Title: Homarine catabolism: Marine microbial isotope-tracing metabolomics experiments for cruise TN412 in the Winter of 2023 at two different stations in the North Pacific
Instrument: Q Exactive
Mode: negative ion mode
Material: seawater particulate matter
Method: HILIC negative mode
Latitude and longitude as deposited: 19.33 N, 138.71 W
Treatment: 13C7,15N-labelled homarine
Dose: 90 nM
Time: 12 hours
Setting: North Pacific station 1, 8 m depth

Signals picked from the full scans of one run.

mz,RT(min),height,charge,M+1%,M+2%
97.040,21.77,4.0e5,-,-,-
111.019,21.77,3.5e5,-,-,-
138.066,21.77,2.9e5,-,-,-
152.046,21.77,2.5e5,-,-,-
113.035,21.77,2.3e5,-,-,-
202.073,21.77,1.9e5,-,-,-
108.056,21.77,1.6e5,-,-,-
127.050,21.77,1.4e5,-,-,-
79.029,21.77,1.4e5,-,-,-
165.077,21.77,1.3e5,-,-,-
112.039,21.77,1.2e5,-,-,-
94.040,21.77,1.2e5,-,-,-
72.992,21.77,9.6e4,-,-,-
100.039,21.77,8.8e4,-,-,-
168.041,21.77,7.4e4,-,-,-
189.041,21.77,7.2e4,-,-,-
217.073,21.77,7.1e4,-,-,-
232.084,21.77,6.9e4,-,-,-
207.088,21.77,6.4e4,-,-,-
225.089,21.77,6.2e4,-,-,-
155.045,21.77,6.2e4,-,-,-
167.057,21.77,6.1e4,-,-,-
255.923,21.77,6.0e4,-,-,-
168.077,21.77,5.9e4,-,-,-
192.077,21.77,5.2e4,-,-,-
137.071,21.77,5.0e4,-,-,-
129.055,21.77,4.9e4,-,-,-
146.046,21.77,4.8e4,-,-,-
224.094,21.77,4.7e4,-,-,-
76.987,21.79,5.1e5,-,-,-
86.024,21.79,4.9e5,-,-,-
98.024,21.79,4.2e5,-,-,-
69.008,21.79,3.7e5,-,-,-
111.055,21.79,3.7e5,-,-,-
149.046,21.79,3.3e5,-,-,-
137.035,21.79,3.1e5,-,-,-
99.019,21.79,2.8e5,-,-,-
61.017,21.79,2.7e5,-,-,-
166.061,21.79,2.1e5,-,-,-
96.056,21.79,2.0e5,-,-,-
139.050,21.79,2.0e5,-,-,-
114.019,21.79,1.8e5,-,-,-
134.071,21.79,1.8e5,-,-,-
98.035,21.79,1.7e5,-,-,-
94.004,21.79,1.6e5,-,-,-
76.003,21.79,1.5e5,-,-,-
135.030,21.79,1.5e5,-,-,-
104.024,21.79,1.4e5,-,-,-
126.030,21.79,9.4e4,-,-,-
190.062,21.79,8.1e4,-,-,-
129.030,21.79,7.6e4,-,-,-
85.003,21.79,6.8e4,-,-,-
203.057,21.79,6.2e4,-,-,-
185.046,21.79,6.1e4,-,-,-
103.029,21.79,5.7e4,-,-,-
220.084,21.79,5.0e4,-,-,-
164.057,21.79,4.8e4,-,-,-
93.008,21.80,5.0e5,-,-,-
123.055,21.80,4.8e5,-,-,-
171.067,21.80,4.0e5,1,13,-
186.078,21.80,2.8e5,-,-,-
67.029,21.80,2.6e5,-,-,-
96.008,21.80,1.9e5,-,-,-
190.073,21.80,1.7e5,-,-,-
179.057,21.80,1.5e5,-,-,-
188.057,21.80,1.3e5,-,-,-
137.046,21.80,1.3e5,-,-,-
174.067,21.80,1.3e5,-,-,-
151.050,21.80,1.2e5,-,-,-
135.019,21.80,1.2e5,-,-,-
142.040,21.80,1.2e5,-,-,-
164.082,21.80,1.2e5,-,-,-
176.046,21.80,1.1e5,-,-,-
115.014,21.80,8.9e4,-,-,-
158.035,21.80,8.5e4,-,-,-
95.060,21.80,8.4e4,-,-,-
61.027,21.80,8.3e4,-,-,-
218.105,21.80,6.7e4,-,-,-
119.048,21.80,6.1e4,-,-,-
255.100,21.80,6.0e4,-,-,-
164.065,21.80,5.8e4,-,-,-
153.066,21.80,5.4e4,-,-,-
134.054,21.80,5.3e4,-,-,-
194.057,21.80,5.1e4,-,-,-
153.030,21.80,4.9e4,-,-,-
204.089,21.82,8.2e4,-,-,-
123.030,21.82,7.6e4,-,-,-
116.034,21.82,5.9e4,-,-,-
133.984,21.85,2.3e5,-,-,-
73.016,21.85,2.0e5,-,-,-
69.016,21.85,8.2e4,-,-,-
141.066,21.85,6.8e4,-,-,-
96.019,21.85,6.7e4,-,-,-
80.024,21.85,6.2e4,-,-,-
84.044,21.85,6.2e4,-,-,-
118.004,21.85,6.2e4,-,-,-
93.020,21.85,5.2e4,-,-,-
214.081,21.86,1.3e5,-,-,-
162.078,21.86,9.3e4,-,-,-
85.040,21.86,8.3e4,-,-,-
212.018,21.86,4.7e4,-,-,-
90.970,21.88,4.8e5,-,-,-
124.051,21.88,4.6e5,-,-,-
154.061,21.88,9.1e4,-,-,-
87.008,21.88,8.6e4,-,-,-
254.924,21.88,7.5e4,-,-,-
109.003,21.88,6.1e4,-,-,-
78.918,21.88,6.0e4,-,-,-
128.034,21.88,5.3e4,-,-,-
156.041,21.88,5.2e4,-,-,-
230.967,21.88,5.1e4,-,-,-
253.924,21.88,5.1e4,-,-,-
157.011,21.91,5.0e4,-,-,-
256.947,21.92,1.1e5,-,-,-
310.898,21.92,4.6e4,-,-,-
158.963,21.94,5.0e4,-,-,-
190.974,21.96,3.9e5,-,-,-
220.944,21.96,8.0e4,-,-,-
311.897,21.97,5.7e4,-,-,-
124.050,22.00,3.9e5,-,-,-
120.019,22.02,1.9e5,-,-,-
174.067,22.02,1.2e5,-,-,-
89.013,22.02,9.4e4,-,-,-
197.083,22.02,4.7e4,-,-,-
97.040,22.04,5.7e5,-,-,-
159.067,22.04,5.1e5,-,-,-
111.055,22.04,4.8e5,-,-,-
111.019,22.04,4.7e5,-,-,-
149.046,22.04,4.4e5,-,-,-
69.008,22.04,4.1e5,-,-,-
119.024,22.04,4.0e5,-,-,-
67.029,22.04,3.9e5,-,-,-
138.066,22.04,3.9e5,-,-,-
162.066,22.04,3.8e5,-,-,-
61.001,22.04,3.8e5,-,-,-
160.051,22.04,3.8e5,-,-,-
113.035,22.04,3.7e5,-,-,-
99.019,22.04,3.7e5,-,-,-
161.046,22.04,3.7e5,-,-,-
187.062,22.04,3.5e5,-,-,-
177.078,22.04,3.5e5,-,-,-
189.078,22.04,3.5e5,-,-,-
73.016,22.04,3.3e5,-,-,-
164.046,22.04,3.3e5,-,-,-
137.035,22.04,3.2e5,-,-,-
96.008,22.04,3.0e5,-,-,-
140.046,22.04,3.0e5,-,-,-
116.024,22.04,3.0e5,-,-,-
173.046,22.04,2.9e5,-,-,-
94.029,22.04,2.9e5,-,-,-
152.046,22.04,2.8e5,-,-,-
146.035,22.04,2.8e5,-,-,-
166.061,22.04,2.8e5,-,-,-
138.030,22.04,2.6e5,-,-,-
172.062,22.04,2.6e5,-,-,-
150.030,22.04,2.5e5,-,-,-
96.056,22.04,2.4e5,-,-,-
98.035,22.04,2.4e5,-,-,-
123.019,22.04,2.2e5,-,-,-
139.050,22.04,2.2e5,-,-,-
94.003,22.04,2.1e5,-,-,-
108.056,22.04,2.1e5,-,-,-
134.071,22.04,1.9e5,-,-,-
193.073,22.04,1.9e5,-,-,-
198.078,22.04,1.9e5,-,-,-
178.062,22.04,1.9e5,-,-,-
173.083,22.04,1.9e5,-,-,-
179.057,22.04,1.9e5,-,-,-
201.078,22.04,1.8e5,-,-,-
151.050,22.04,1.8e5,-,-,-
191.057,22.04,1.8e5,-,-,-
117.020,22.04,1.8e5,-,-,-
190.073,22.04,1.7e5,-,-,-
112.039,22.04,1.7e5,-,-,-
119.060,22.04,1.5e5,-,-,-
154.061,22.04,1.5e5,-,-,-
160.062,22.04,1.5e5,-,-,-
188.057,22.04,1.5e5,-,-,-
137.046,22.04,1.5e5,-,-,-
135.067,22.04,1.4e5,-,-,-
184.062,22.04,1.3e5,-,-,-
158.046,22.04,1.3e5,-,-,-
126.030,22.04,1.3e5,-,-,-
94.040,22.04,1.3e5,-,-,-
97.003,22.04,1.2e5,-,-,-
142.040,22.04,1.1e5,-,-,-
101.034,22.04,1.1e5,-,-,-
159.030,22.04,1.1e5,-,-,-
149.035,22.04,1.1e5,-,-,-
158.035,22.04,1.1e5,-,-,-
183.067,22.04,1.1e5,-,-,-
168.041,22.04,1.1e5,-,-,-
143.035,22.04,1.1e5,-,-,-
228.089,22.04,1.0e5,-,-,-
151.062,22.04,1.0e5,-,-,-
155.045,22.04,9.9e4,-,-,-
174.078,22.04,9.8e4,-,-,-
200.057,22.04,9.7e4,-,-,-
93.045,22.04,9.5e4,-,-,-
203.057,22.04,9.5e4,-,-,-
